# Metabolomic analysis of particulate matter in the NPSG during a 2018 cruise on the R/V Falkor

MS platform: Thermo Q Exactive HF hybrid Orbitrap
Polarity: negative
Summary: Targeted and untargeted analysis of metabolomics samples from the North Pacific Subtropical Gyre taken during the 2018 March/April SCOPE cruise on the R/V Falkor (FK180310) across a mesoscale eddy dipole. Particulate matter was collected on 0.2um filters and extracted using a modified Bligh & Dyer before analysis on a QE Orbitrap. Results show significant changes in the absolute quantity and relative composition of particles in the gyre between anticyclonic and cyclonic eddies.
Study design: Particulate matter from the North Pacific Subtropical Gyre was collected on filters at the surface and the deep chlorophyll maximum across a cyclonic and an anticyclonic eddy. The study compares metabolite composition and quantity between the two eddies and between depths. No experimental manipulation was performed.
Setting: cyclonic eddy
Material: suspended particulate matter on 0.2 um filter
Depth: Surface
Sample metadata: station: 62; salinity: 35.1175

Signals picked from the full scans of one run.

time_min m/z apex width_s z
3.41 256.236 3.4e5 91 -
3.41 271.119 3.1e5 19 -
3.41 315.145 2.7e5 27 -
3.41 129.060 1.5e5 10 -
3.41 299.114 1.2e5 17 -
3.41 203.056 1.1e5 28 -
3.41 169.050 1.1e5 13 -
3.43 131.035 3.0e5 9 -
3.43 60.980 1.8e5 8 -
3.43 125.060 1.4e5 6 -
3.44 132.056 6.4e5 8 -
3.44 91.029 5.8e5 8 -
3.44 82.029 4.7e5 4 -
3.44 92.024 4.1e5 5 -
3.44 134.035 3.6e5 5 -
3.44 65.997 3.2e5 17 -
3.44 111.055 2.1e5 5 -
3.44 107.024 2.1e5 16 -
3.44 133.051 1.9e5 10 -
3.44 150.066 1.9e5 11 -
3.44 257.939 1.6e5 12 -
3.44 124.051 1.5e5 14 -
3.44 96.008 1.3e5 16 -
3.44 138.066 1.3e5 6 -
3.44 357.192 9.5e4 8 -
3.46 120.056 2.8e5 8 -
3.46 227.424 2.1e5 28 -
3.46 122.060 1.2e5 21 -
3.46 213.113 1.0e5 11 -
3.47 114.935 2.9e5 4 -
3.47 61.027 2.9e5 5 -
3.47 186.078 1.6e5 10 -
3.47 205.108 1.2e5 10 -
3.47 148.961 9.1e4 6 -
3.49 101.034 2.0e5 53 -
3.49 301.166 1.5e5 64 -
3.49 77.968 1.0e5 14 -
3.49 196.910 1.0e5 8 -
3.50 60.870 6.1e5 14 -
3.52 255.124 1.5e5 9 -
3.52 359.172 1.1e5 23 -
3.53 186.007 2.8e5 11 -
3.55 139.031 2.0e5 15 -
3.55 311.169 1.9e5 67 -
3.55 283.119 1.7e5 15 -
3.55 117.018 1.1e5 14 -
3.56 60.974 1.9e5 24 -
3.56 124.998 1.5e5 93 -
3.56 260.122 1.3e5 8 -
3.56 110.035 1.1e5 5 -
3.58 162.067 9.1e4 5 -
3.59 255.088 1.4e5 6 -
3.61 257.940 1.6e5 17 -
3.61 431.229 1.2e5 5 -
3.62 239.092 1.4e5 14 -
3.64 110.975 4.4e5 14 -
3.64 60.016 1.5e5 24 -
3.65 60.957 3.1e5 20 -
3.65 227.202 1.7e5 39 -
3.68 403.198 1.4e5 6 -
3.68 373.187 1.3e5 15 -
3.68 74.024 1.2e5 9 -
3.68 161.045 1.1e5 12 -
3.70 114.935 5.2e5 21 -
3.70 293.125 1.4e5 56 -
3.70 231.124 1.2e5 36 -
3.71 61.027 3.0e5 26 -
3.71 293.176 2.5e5 48 -
3.73 60.870 4.6e5 5 -
3.73 299.114 1.2e5 7 -
3.73 122.060 1.0e5 7 -
3.76 169.086 1.4e5 16 -
3.77 60.967 7.0e5 8 -
3.77 357.192 9.6e4 10 -
3.79 115.039 2.8e5 74 -
3.80 118.040 2.0e5 13 -
3.80 124.051 1.4e5 16 -
3.82 134.046 6.7e5 16 -
3.82 138.066 1.2e5 4 -
3.82 148.961 9.7e4 7 -
3.83 132.056 5.9e5 9 -
3.83 68.013 4.1e5 7 -
3.83 65.997 3.1e5 4 -
3.83 65.013 3.0e5 4 -
3.83 111.055 2.1e5 5 -
3.83 95.024 1.8e5 6 -
3.83 100.039 1.5e5 10 -
3.83 325.185 1.4e5 8 -
3.83 301.166 1.3e5 18 -
3.83 151.039 8.7e4 14 -
3.85 60.957 2.8e5 12 -
3.85 121.051 2.0e5 9 -
3.85 82.953 1.7e5 15 -
3.85 78.918 1.4e5 19 -
3.86 387.203 9.8e4 8 -
3.88 105.935 1.2e5 9 -
3.89 123.901 2.2e5 47 -
3.89 205.108 9.3e4 5 -
3.92 61.017 7.1e5 8 -
3.92 125.060 1.3e5 14 -
3.92 189.113 1.1e5 15 -
3.94 60.870 5.5e5 8 -
3.94 114.935 5.1e5 8 -
3.94 122.060 1.1e5 7 -
3.94 117.018 8.4e4 4 -
3.96 61.002 5.4e5 5 -
3.96 93.000 3.5e5 13 -
3.96 96.969 9.9e4 5 -
3.97 119.034 1.7e5 86 -
3.97 199.134 1.3e5 19 -
3.99 61.009 2.0e5 55 -
3.99 60.979 1.6e5 18 -
4.00 257.140 1.8e5 146 -
4.00 285.135 1.2e5 28 -
4.02 60.870 6.4e5 7 -
4.03 124.998 1.7e5 10 -
4.03 61.009 1.5e5 9 -
4.03 200.173 1.5e5 84 -
4.03 359.172 1.2e5 38 -
4.03 185.118 9.8e4 7 -
4.05 131.035 5.7e5 8 -
4.05 162.067 2.0e5 10 -
4.05 144.056 1.6e5 10 -
4.05 123.044 1.2e5 17 -
4.05 255.087 1.0e5 10 -
4.05 229.072 9.5e4 25 -
4.06 178.080 1.1e5 25 -
4.06 193.071 1.0e5 7 -
4.06 259.083 1.0e5 10 -
4.08 227.424 1.9e5 25 -
4.08 239.140 1.4e5 13 -
4.08 166.050 1.2e5 9 -
4.08 167.071 9.2e4 5 -
4.09 163.062 2.6e5 10 -
4.09 138.066 1.9e5 12 -
4.09 95.024 1.6e5 18 -
4.09 190.073 1.2e5 6 -
4.09 203.056 1.1e5 12 -
4.09 156.942 1.1e5 24 -
4.09 274.139 9.8e4 7 -
4.09 389.219 9.4e4 10 -
4.11 120.056 5.8e5 10 -
4.11 118.040 4.6e5 10 -
4.11 82.029 4.4e5 4 -
4.11 171.067 3.8e5 5 -
4.11 68.013 3.8e5 7 -
4.11 150.066 3.7e5 10 -
4.11 65.013 3.5e5 16 -
4.11 123.055 3.4e5 10 -
4.11 65.997 3.3e5 34 -
4.11 148.051 2.8e5 13 -
4.11 136.051 2.6e5 9 -
4.11 124.051 2.4e5 9 -
4.11 122.035 2.2e5 9 -
4.11 125.035 2.2e5 16 -
4.11 111.055 2.1e5 15 -
4.11 99.019 1.9e5 18 -
4.11 146.071 1.7e5 9 -
4.11 66.009 1.6e5 8 -
4.11 134.071 1.4e5 8 -
4.11 93.008 1.4e5 11 -
4.11 108.019 1.2e5 7 -
4.11 135.097 1.1e5 14 -
4.12 105.045 5.6e5 5 -
4.12 130.040 5.4e5 5 -
4.12 157.051 3.9e5 9 -
4.12 92.024 3.7e5 7 -
4.12 147.066 2.8e5 12 -
4.12 186.078 2.1e5 10 -
4.12 198.078 1.9e5 10 -
4.12 231.124 1.3e5 29 -
4.12 96.969 9.7e4 19 -
4.14 114.935 6.0e5 16 -
4.14 205.108 1.3e5 21 -
4.15 180.093 2.4e5 22 -
4.15 60.974 1.9e5 29 -
4.15 96.008 1.6e5 18 -
4.17 61.037 1.4e5 10 -
4.18 61.027 2.7e5 25 -
4.18 257.939 2.1e5 6 -
4.18 100.039 1.8e5 14 -
4.18 290.133 1.4e5 44 -
4.18 161.045 1.1e5 15 -
4.20 61.004 1.6e5 12 -
4.21 391.198 2.8e5 57 -
4.21 261.135 1.8e5 24 -
4.21 261.098 1.4e5 37 -
4.23 227.129 2.5e5 11 -
4.23 389.182 1.3e5 25 -
4.24 363.167 1.7e5 70 -
4.24 405.213 1.3e5 53 -
4.24 122.060 1.0e5 13 -
4.26 60.957 3.2e5 19 -
4.26 336.328 1.8e5 15 -
4.26 227.202 1.7e5 39 -
4.27 172.957 7.0e5 253 -
4.27 345.156 1.6e5 40 -
4.27 60.979 1.5e5 11 -
4.27 301.166 1.5e5 31 -
4.27 349.187 1.4e5 27 -
4.27 317.124 8.6e4 10 -
4.29 120.056 6.5e5 4 -
4.29 121.051 5.0e5 5 -
4.29 171.067 4.5e5 5 -
4.29 118.040 4.5e5 4 -
4.29 130.040 4.5e5 4 -
4.29 186.078 3.0e5 4 -
4.30 403.198 1.3e5 10 -
4.30 255.087 9.9e4 12 -
4.30 149.076 9.7e4 14 -
4.32 243.160 9.2e4 10 -
4.33 164.071 1.6e5 23 -
4.33 203.056 1.2e5 17 -
4.33 283.119 1.2e5 25 -
4.33 293.161 1.2e5 38 -
4.33 336.175 9.8e4 7 -
4.35 299.150 1.7e5 57 -
4.36 158.008 1.6e5 49 -
4.36 215.165 1.3e5 70 -
4.36 215.129 1.2e5 14 -
4.38 118.040 6.1e5 5 -
4.38 105.045 5.5e5 5 -
4.38 131.035 5.4e5 8 -
4.38 157.051 5.2e5 8 -
4.38 120.056 4.9e5 5 -
4.38 130.040 4.7e5 5 -
4.38 134.035 4.6e5 8 -
4.38 92.024 4.0e5 5 -
4.38 175.061 3.2e5 20 -
4.38 96.056 2.8e5 5 -
4.38 150.066 2.6e5 10 -
4.38 162.067 2.3e5 10 -
4.38 373.187 1.6e5 95 -
4.38 359.172 1.2e5 7 -
4.38 255.124 8.7e4 5 -
4.39 60.870 5.6e5 6 -
4.39 335.172 3.4e5 26 -
4.39 111.055 2.2e5 15 -
4.39 60.978 1.6e5 16 -
4.39 313.130 9.4e4 10 -
4.41 319.140 1.7e5 75 -
4.41 389.182 1.4e5 7 -
4.42 365.182 9.4e4 8 -
4.42 125.899 8.7e4 8 -
4.44 152.038 1.7e5 10 -
4.44 403.197 1.0e5 14 -
4.46 61.027 2.6e5 6 -
4.46 183.066 1.1e5 17 -
4.47 60.870 4.9e5 3 -
4.47 138.066 2.2e5 14 -
4.47 111.019 1.8e5 29 -
4.47 74.024 1.3e5 6 -
4.47 100.039 1.0e5 23 -
4.47 299.114 1.0e5 5 -
4.47 313.166 8.9e4 10 -
4.49 199.134 1.6e5 110 -
4.49 123.044 1.0e5 14 -
4.50 205.160 1.5e5 14 -
4.50 247.082 1.4e5 9 -
4.50 169.086 1.3e5 28 -
4.50 125.060 1.2e5 13 -
4.52 61.008 1.7e5 7 -
4.52 185.118 1.0e5 16 -
4.53 172.007 3.7e5 10 -
4.53 191.092 1.2e5 20 -
4.55 127.075 1.2e5 23 -
4.56 61.027 1.8e5 5 -
4.56 260.122 1.4e5 21 -
4.56 93.008 1.2e5 7 -
4.58 137.940 1.2e5 55 -
4.58 96.969 1.0e5 5 -
4.58 148.961 1.0e5 7 -
4.58 150.055 8.6e4 9 -
4.62 60.974 2.1e5 29 -
4.62 235.954 1.7e5 41 -
4.62 149.076 1.3e5 10 -
4.64 336.328 1.3e5 16 -
4.65 60.870 5.0e5 10 -
4.65 60.978 1.6e5 12 -
4.65 255.088 8.4e4 12 -
4.67 121.065 9.7e4 5 -
4.68 146.965 5.9e5 10 -
4.68 136.076 3.1e5 37 -
4.68 63.991 2.0e5 21 -
4.71 65.013 5.8e5 5 -
4.71 82.040 5.6e5 5 -
4.71 148.051 3.5e5 5 -
4.71 121.051 3.3e5 5 -
4.71 68.013 3.1e5 8 -
4.71 186.078 2.4e5 7 -
4.71 136.051 2.4e5 6 -
4.71 133.051 2.1e5 8 -
4.71 125.035 1.5e5 10 -
4.71 96.056 1.4e5 13 -
4.73 132.056 6.8e5 6 -
4.73 91.029 5.6e5 7 -
4.73 92.024 4.0e5 5 -
4.73 120.056 3.7e5 7 -
4.73 171.067 3.0e5 6 -
4.73 163.062 2.1e5 7 -
4.73 95.024 1.9e5 7 -
4.73 74.024 1.4e5 9 -
4.73 185.118 1.1e5 14 -
4.73 293.125 1.0e5 9 -
4.73 161.045 1.0e5 5 -
4.74 135.030 1.1e5 7 -
4.76 217.108 6.5e5 4 -
4.76 213.149 5.8e5 268 -
4.76 149.994 3.6e5 10 -
4.76 560.876 3.3e5 15 -
4.76 155.071 2.7e5 11 -
4.76 239.140 1.9e5 12 -
4.76 215.165 1.8e5 5 -
4.76 349.188 1.6e5 13 -
4.76 117.055 1.6e5 63 -
4.76 111.044 1.5e5 20 -
4.76 562.875 1.5e5 44 -
4.76 137.940 1.5e5 13 -
4.76 285.135 1.5e5 14 -
4.76 301.166 1.4e5 8 -
4.76 80.916 1.1e5 11 -
4.76 283.119 1.0e5 7 -
4.76 389.218 1.0e5 6 -
4.77 61.036 2.7e5 100 -
4.77 217.836 1.4e5 9 -
4.77 325.185 1.3e5 16 -
4.80 61.017 2.5e5 6 -
4.80 215.129 1.3e5 17 -
4.80 122.967 9.1e4 7 -
4.82 215.837 2.2e5 13 -
4.82 124.998 1.4e5 71 -
4.82 243.087 1.3e5 5 -
4.83 60.967 6.5e5 7 -
4.83 61.009 1.8e5 29 -
4.83 151.039 8.3e4 12 -
4.85 61.027 2.8e5 15 -
4.85 65.013 1.7e5 7 -
4.87 114.019 1.8e5 56 -
4.87 61.998 1.6e5 16 -
4.87 60.979 1.6e5 25 -
4.87 235.082 1.5e5 15 -
4.87 100.039 9.2e4 9 -
4.88 60.870 6.5e5 14 -
4.88 60.974 2.2e5 29 -
4.88 200.173 1.3e5 11 -
4.88 172.976 1.1e5 5 -
4.90 95.979 4.8e5 440 -
4.91 231.124 9.4e4 8 -
4.93 227.423 2.2e5 45 -
4.94 150.055 1.3e5 8 -
4.94 191.092 1.2e5 16 -
4.97 61.017 2.9e5 7 -
4.97 72.008 1.0e5 11 -
4.99 82.040 6.5e5 4 -
4.99 80.964 5.9e5 28 -
4.99 105.045 5.8e5 4 -
4.99 120.056 5.8e5 6 -
4.99 60.870 5.6e5 7 -
4.99 61.002 5.3e5 15 -
4.99 148.051 5.2e5 4 -
4.99 82.029 5.2e5 8 -
4.99 130.040 4.5e5 4 -
4.99 68.013 4.5e5 4 -
4.99 121.051 4.2e5 4 -
4.99 134.035 4.0e5 4 -
4.99 81.045 3.9e5 4 -
4.99 150.066 3.8e5 5 -
4.99 163.062 3.8e5 8 -
4.99 107.024 3.2e5 5 -
4.99 111.055 2.9e5 5 -
4.99 147.066 2.1e5 6 -
4.99 114.019 2.1e5 12 -
4.99 138.066 2.0e5 8 -
4.99 99.019 1.5e5 19 -
4.99 111.019 1.2e5 11 -
4.99 144.056 1.2e5 7 -
4.99 78.918 1.2e5 11 -
4.99 199.061 9.5e4 11 -
5.00 139.075 9.4e4 10 -
5.02 60.016 1.3e5 34 -
5.03 60.957 3.1e5 38 -
5.05 336.328 1.5e5 22 -
5.06 97.065 3.3e5 136 -
5.06 61.027 2.6e5 22 -
5.06 299.114 1.5e5 29 -
5.06 172.976 1.2e5 6 -
5.08 215.165 1.5e5 8 -
5.08 365.182 1.2e5 15 -
5.09 116.933 3.1e5 91 -
5.09 319.140 1.0e5 13 -
5.11 194.905 9.9e4 5 -
5.12 118.040 2.5e5 10 -
5.12 101.023 2.4e5 43 -
5.12 157.086 2.0e5 113 -
5.14 60.870 5.3e5 12 -
5.14 359.172 1.1e5 21 -
5.15 130.086 1.7e5 10 -
5.15 189.113 1.5e5 110 -
5.15 311.169 1.4e5 33 -
5.15 158.007 1.4e5 26 -
